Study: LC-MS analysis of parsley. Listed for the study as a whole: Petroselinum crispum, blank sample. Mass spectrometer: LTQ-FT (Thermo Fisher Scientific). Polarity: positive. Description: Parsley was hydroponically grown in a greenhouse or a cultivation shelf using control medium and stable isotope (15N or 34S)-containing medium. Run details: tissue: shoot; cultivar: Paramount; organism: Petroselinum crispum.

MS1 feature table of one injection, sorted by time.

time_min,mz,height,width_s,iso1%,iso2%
14.39,649.2175,2.5e4,35,-,-
14.46,242.9901,1.1e5,27,-,-
14.46,447.0165,4.1e4,21,15,-
14.49,222.0607,1.2e5,21,9,-
14.49,585.1055,8.4e4,31,26,-
14.49,526.2409,3.2e4,12,-,-
14.49,581.6352,3.0e4,18,-,-
14.49,650.0585,2.8e4,25,-,-
14.49,613.9453,2.4e4,12,-,-
14.49,690.6853,2.3e4,12,-,-
14.52,564.1762,8.4e4,27,-,-
14.58,581.6639,3.4e4,12,-,-
14.58,526.2685,3.4e4,14,-,-
14.58,650.0930,3.0e4,8,-,-
14.58,355.0819,2.9e4,19,-,-
14.58,613.9779,2.6e4,14,-,-
14.58,480.5062,2.4e4,12,-,-
14.58,552.5787,2.2e4,18,-,-
14.62,581.6522,3.2e4,12,-,-
14.62,613.9623,3.2e4,35,-,-
14.75,526.2396,3.1e4,14,-,-
14.78,357.1470,2.4e4,28,16,-
14.85,526.2294,2.9e4,6,-,-
14.85,613.9340,2.3e4,14,-,-
14.88,493.1709,4.6e4,24,21,-
14.88,581.6200,2.8e4,12,-,-
14.88,650.0414,2.5e4,12,-,-
14.91,263.0162,2.3e4,30,-,-
14.98,702.2652,3.1e4,76,22,-
14.98,723.1946,2.7e4,50,-,-
15.01,526.2536,2.9e4,12,-,-
15.01,581.6439,2.9e4,32,-,-
15.01,650.0698,2.6e4,32,-,-
15.01,613.9557,2.4e4,34,-,-
15.08,704.2232,2.5e4,68,-,-
15.14,230.9886,2.6e4,12,-,-
15.17,589.0689,3.7e4,55,-,-
15.17,382.0823,2.6e4,66,-,-
15.24,210.0601,3.7e4,14,-,-
15.28,581.6522,2.2e4,16,-,-
15.31,210.0607,6.8e4,12,-,-
15.31,613.9433,2.3e4,32,-,-
15.35,526.2474,2.6e4,46,-,-
15.38,230.9900,8.5e4,28,8,-
15.38,573.1058,3.7e4,42,21,-
15.45,210.0605,8.7e4,20,11,-
15.45,423.0167,3.2e4,34,16,-
15.45,581.6240,3.1e4,12,-,-
15.45,552.1765,3.0e4,42,29,-
15.45,650.0500,2.5e4,14,-,-
15.45,613.9342,2.2e4,10,-,-
15.61,210.0607,7.5e4,34,6,-
15.61,438.9800,3.5e4,36,16,-
15.75,581.6086,2.6e4,30,-,-
15.75,526.2162,2.2e4,12,-,-
15.82,183.0859,4.8e4,49,12,-
15.85,581.6162,2.4e4,12,-,-
15.85,526.2234,2.3e4,24,-,-
16.33,183.0861,4.5e4,45,9,-
16.57,183.0862,4.0e4,20,-,-
17.64,183.0862,3.8e4,33,-,-
18.02,360.1496,4.3e4,76,-,-
18.33,183.0858,3.5e4,66,-,-
18.33,183.0856,3.3e4,21,-,-
19.16,183.0861,3.8e4,72,-,-
20.02,183.0859,3.1e4,31,-,-
20.27,183.0860,2.8e4,31,8,-
20.34,522.2020,3.7e4,15,18,-
20.41,183.0860,2.8e4,30,8,-
20.54,316.1599,7.9e4,14,13,-
20.54,481.2040,4.3e4,16,26,-
20.58,284.0972,2.3e4,8,-,-
20.61,624.2336,5.9e4,10,23,-
20.61,356.1184,4.5e4,10,-,-
20.61,449.1814,4.3e4,7,-,-
20.61,286.1494,2.3e4,10,-,-
20.64,621.1563,1.1e5,6,16,-
20.64,671.0946,1.0e5,9,19,-
20.64,607.2075,9.0e4,7,45,-
20.64,575.1560,7.3e4,7,-,-
20.64,387.1445,7.2e4,6,-,-
20.64,353.0553,4.7e4,7,-,-
20.64,638.2132,3.5e4,7,-,-
20.64,581.6130,3.4e4,12,-,-
20.64,526.2227,3.2e4,12,-,-
20.64,265.0813,3.2e4,7,-,-
20.64,650.0359,2.9e4,12,-,-
20.64,613.9236,2.8e4,10,-,-
20.64,670.0979,2.7e4,7,-,-
20.64,690.6618,2.6e4,8,-,-
20.64,480.4654,2.6e4,8,-,-
20.64,489.1399,2.4e4,7,-,-
20.64,339.0919,2.3e4,7,-,-
20.64,736.7045,2.3e4,10,-,-
20.67,336.0510,2.8e4,7,-,-
20.67,741.2497,2.5e4,7,-,-
20.67,254.1233,2.5e4,7,-,-
20.73,581.6008,2.2e4,16,-,-
20.77,183.0862,3.4e4,37,-,-
20.87,222.0607,3.5e4,6,11,-
20.94,387.1046,1.2e5,14,19,-
20.94,222.0605,4.8e4,8,8,-
20.94,581.5795,2.4e4,15,-,-
20.94,649.9987,2.2e4,15,-,-
20.97,210.0599,3.6e4,16,16,-
20.97,183.0858,3.1e4,32,-,-
21.00,210.0607,5.7e4,15,10,-
21.00,210.0601,4.0e4,19,15,-
21.00,437.9722,2.4e4,17,-,-
21.04,375.1047,5.6e4,15,17,-
21.19,314.1442,3.4e4,17,12,-
21.22,479.1882,3.9e4,17,24,-
21.35,581.5883,2.2e4,24,-,-
21.46,183.0859,3.3e4,47,-,-
21.49,333.1306,9.4e4,18,16,-
21.69,256.1388,2.7e4,14,-,-
21.69,371.2038,2.7e4,20,16,-
21.73,421.1829,3.1e4,22,18,-
21.80,256.1389,2.3e4,10,-,-
22.20,581.6093,2.2e4,20,-,-
22.62,183.0860,2.5e4,64,-,-
22.78,310.0740,2.2e4,33,21,-
23.03,183.0862,3.0e4,29,-,-
23.10,307.0786,4.0e4,34,8,10
23.87,183.0861,2.8e4,91,-,-
24.35,581.6063,2.3e4,10,-,-
24.35,526.2121,2.3e4,8,-,-
24.38,497.2714,3.8e4,28,25,-
24.38,183.0861,2.3e4,30,-,-
24.41,369.1516,2.7e4,14,-,-
24.45,581.6457,3.0e4,10,-,-
24.45,526.2535,2.8e4,6,-,-
24.45,650.0731,2.7e4,8,-,-
24.45,613.9584,2.3e4,12,-,-
24.48,385.2193,4.5e4,14,27,-
24.48,581.6325,3.2e4,12,-,-
24.48,526.2394,2.8e4,27,-,-
24.48,650.0612,2.6e4,14,-,-
24.48,613.9469,2.3e4,10,-,-
24.55,581.6123,2.9e4,14,-,-
24.55,526.2228,2.9e4,14,-,-
24.55,650.0357,2.8e4,18,-,-
24.55,613.9235,2.4e4,12,-,-
24.55,690.6606,2.2e4,26,-,-
24.58,475.2145,2.4e4,26,-,-
24.61,383.2037,7.3e4,14,18,-
24.61,581.5925,2.4e4,16,-,-
24.75,351.1047,2.9e4,16,-,-
24.91,183.0775,9.4e4,16,12,-
24.95,581.5981,2.3e4,16,-,-
24.98,525.1938,3.0e4,16,-,-
24.98,495.2195,2.3e4,16,-,-
25.01,351.1048,6.8e4,73,13,7
25.01,547.2510,4.2e4,18,38,-
25.01,256.1389,3.4e4,14,-,-
25.01,573.1936,2.7e4,16,22,-
25.01,581.5891,2.4e4,8,-,-
25.01,277.0681,2.3e4,14,-,-
25.05,526.2131,2.4e4,14,-,-
25.08,183.0862,2.4e4,26,-,-
25.28,526.2062,2.4e4,20,-,-
25.32,503.2457,2.4e4,12,20,-
25.35,445.2403,6.6e4,22,-,-
25.35,650.0377,2.6e4,28,-,-
25.35,613.9199,2.3e4,28,-,-
25.42,581.6139,3.1e4,20,-,-
25.42,509.2353,2.4e4,18,23,-
25.48,581.6056,3.0e4,49,-,-
25.48,526.2123,2.4e4,14,-,-
25.52,183.0860,2.3e4,23,-,-
25.62,542.1146,3.0e4,49,-,-
25.72,349.1078,2.2e4,13,-,-
25.76,649.2175,3.9e4,13,32,-
25.76,666.2443,3.1e4,13,26,-
25.83,270.1545,3.0e4,19,-,-
25.83,330.1755,2.2e4,23,-,-
25.86,358.2067,6.6e4,39,15,-
25.86,485.0933,3.4e4,58,-,-
26.00,358.1704,5.2e4,15,14,-
26.04,680.2233,5.6e4,12,23,-
26.04,663.1972,2.6e4,12,34,-
26.14,183.0859,2.6e4,46,-,-
26.17,394.1704,3.8e4,56,20,-
26.21,297.2084,1.2e5,12,15,-
26.31,183.0862,2.3e4,27,-,-
26.49,385.1385,2.9e4,12,20,17
26.56,358.2066,6.5e4,8,24,-
26.59,423.1082,3.1e4,12,21,-
26.63,330.1756,8.6e4,12,13,-
26.63,313.1490,2.9e4,12,16,-
26.63,335.1309,2.6e4,16,13,-
26.66,358.2068,9.6e4,10,16,-
26.83,183.0860,2.2e4,41,-,-
26.87,408.1496,2.5e4,15,14,-
26.94,485.0934,5.1e4,13,17,-
26.97,282.1545,4.2e4,25,10,-
27.11,542.1149,7.4e4,12,-,-
27.11,183.0862,2.3e4,17,-,-
27.18,394.1705,8.1e4,14,19,-
27.42,314.1443,5.2e4,15,-,-
